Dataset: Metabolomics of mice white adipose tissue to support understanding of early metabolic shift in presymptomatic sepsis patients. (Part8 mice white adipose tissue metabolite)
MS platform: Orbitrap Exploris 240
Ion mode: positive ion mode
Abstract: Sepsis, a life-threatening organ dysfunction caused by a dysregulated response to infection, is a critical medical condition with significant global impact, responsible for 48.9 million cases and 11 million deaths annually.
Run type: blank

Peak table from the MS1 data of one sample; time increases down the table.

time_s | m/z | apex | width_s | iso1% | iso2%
423 | 271.152 | 5.7e4 | 5 | - | -
423 | 157.122 | 3.7e4 | 5 | - | -
424 | 201.112 | 3.3e5 | 3 | - | -
424 | 151.075 | 1.4e5 | 3 | - | -
424 | 221.138 | 1.2e5 | 5 | - | -
424 | 159.102 | 7.8e4 | 11 | - | -
424 | 326.145 | 5.5e4 | 3 | - | -
424 | 336.202 | 4.1e4 | 3 | - | -
424 | 453.344 | 4.6e5 | 3 | - | -
424 | 342.249 | 1.3e5 | 5 | - | -
424 | 228.159 | 1.1e5 | 3 | - | -
424 | 218.139 | 1.0e5 | 6 | - | -
424 | 347.204 | 9.8e4 | 4 | - | -
424 | 195.110 | 7.6e4 | 3 | - | -
424 | 181.085 | 7.0e4 | 5 | - | -
424 | 83.049 | 5.4e4 | 7 | - | -
425 | 339.228 | 1.7e5 | 3 | - | -
425 | 341.157 | 1.0e5 | 9 | - | -
425 | 373.184 | 8.6e4 | 5 | - | -
425 | 308.936 | 5.8e4 | 7 | - | -
426 | 769.151 | 1.8e5 | 4 | - | -
426 | 846.066 | 1.6e5 | 5 | - | -
426 | 846.167 | 1.0e5 | 4 | - | -
426 | 255.121 | 6.2e4 | 11 | - | -
426 | 285.131 | 1.7e5 | 3 | - | -
426 | 263.149 | 1.6e5 | 3 | - | -
426 | 846.267 | 1.3e5 | 3 | - | -
426 | 845.967 | 1.3e5 | 4 | - | -
426 | 769.334 | 1.0e5 | 3 | - | -
426 | 131.070 | 7.3e4 | 102 | - | -
427 | 228.232 | 2.7e5 | 3 | - | -
427 | 245.138 | 2.7e5 | 4 | - | -
427 | 343.136 | 1.9e5 | 3 | - | -
427 | 845.867 | 1.7e5 | 4 | - | -
427 | 386.275 | 1.3e5 | 6 | - | -
427 | 229.107 | 1.2e5 | 3 | - | -
427 | 180.102 | 7.5e4 | 11 | - | -
427 | 246.862 | 6.8e4 | 11 | - | -
428 | 306.155 | 2.8e5 | 3 | - | -
428 | 184.133 | 2.4e5 | 3 | - | -
428 | 311.110 | 1.4e5 | 3 | - | -
428 | 116.986 | 1.4e5 | 73 | - | -
428 | 147.080 | 9.6e4 | 3 | - | -
428 | 282.884 | 8.1e4 | 15 | - | -
428 | 301.163 | 3.0e5 | 3 | - | -
428 | 277.141 | 2.9e5 | 3 | - | -
428 | 304.175 | 1.7e5 | 82 | - | -
428 | 249.110 | 1.4e5 | 3 | - | -
428 | 130.963 | 1.2e5 | 62 | - | -
428 | 149.096 | 1.2e5 | 11 | - | -
428 | 157.086 | 1.1e5 | 8 | - | -
428 | 88.112 | 1.1e5 | 33 | - | -
428 | 246.170 | 9.0e4 | 7 | - | -
428 | 450.825 | 9.0e4 | 18 | - | -
428 | 283.263 | 8.4e4 | 46 | - | -
429 | 269.136 | 3.4e5 | 4 | - | -
429 | 430.301 | 1.3e5 | 4 | - | -
429 | 119.085 | 1.1e5 | 12 | - | -
429 | 90.091 | 1.1e5 | 45 | - | -
429 | 135.117 | 8.6e4 | 10 | - | -
429 | 332.860 | 7.4e4 | 7 | - | -
430 | 168.138 | 2.7e5 | 5 | - | -
430 | 186.149 | 2.7e5 | 4 | - | -
430 | 208.131 | 1.4e5 | 5 | - | -
430 | 97.065 | 1.3e5 | 55 | - | -
430 | 240.159 | 9.0e4 | 7 | - | -
430 | 177.090 | 8.4e4 | 7 | - | -
430 | 146.118 | 8.2e4 | 9 | - | -
430 | 152.115 | 7.1e4 | 3 | - | -
430 | 191.104 | 4.6e5 | 4 | - | -
430 | 169.122 | 3.7e5 | 7 | - | -
430 | 163.075 | 3.0e5 | 4 | - | -
430 | 299.149 | 2.2e5 | 3 | - | -
430 | 135.080 | 1.6e5 | 5 | - | -
430 | 113.096 | 1.4e5 | 7 | - | -
430 | 217.068 | 9.5e4 | 45 | - | -
431 | 236.072 | 8.0e4 | 81 | - | -
431 | 98.096 | 7.1e4 | 13 | - | -
432 | 382.837 | 1.4e5 | 36 | - | -
432 | 112.039 | 1.1e5 | 72 | - | -
432 | 167.070 | 1.0e5 | 3 | - | -
432 | 255.122 | 8.7e4 | 5 | - | -
432 | 158.118 | 7.8e4 | 4 | - | -
432 | 378.813 | 7.0e4 | 60 | - | -
432 | 228.150 | 3.8e5 | 3 | - | -
432 | 434.275 | 3.1e5 | 3 | - | -
432 | 320.170 | 1.8e5 | 3 | - | -
432 | 308.900 | 1.1e5 | 179 | - | -
432 | 239.126 | 1.0e5 | 24 | - | -
432 | 139.075 | 1.0e5 | 60 | - | -
432 | 474.327 | 8.9e4 | 3 | - | -
432 | 212.165 | 8.7e4 | 3 | - | -
432 | 135.102 | 7.4e4 | 17 | - | -
433 | 643.406 | 3.9e5 | 3 | 65 | -
433 | 117.091 | 3.4e5 | 5 | - | -
433 | 207.159 | 3.3e5 | 6 | - | -
433 | 215.128 | 1.5e5 | 5 | - | -
433 | 175.133 | 1.3e5 | 5 | - | -
433 | 139.112 | 1.3e5 | 18 | - | -
433 | 207.099 | 1.3e5 | 6 | - | -
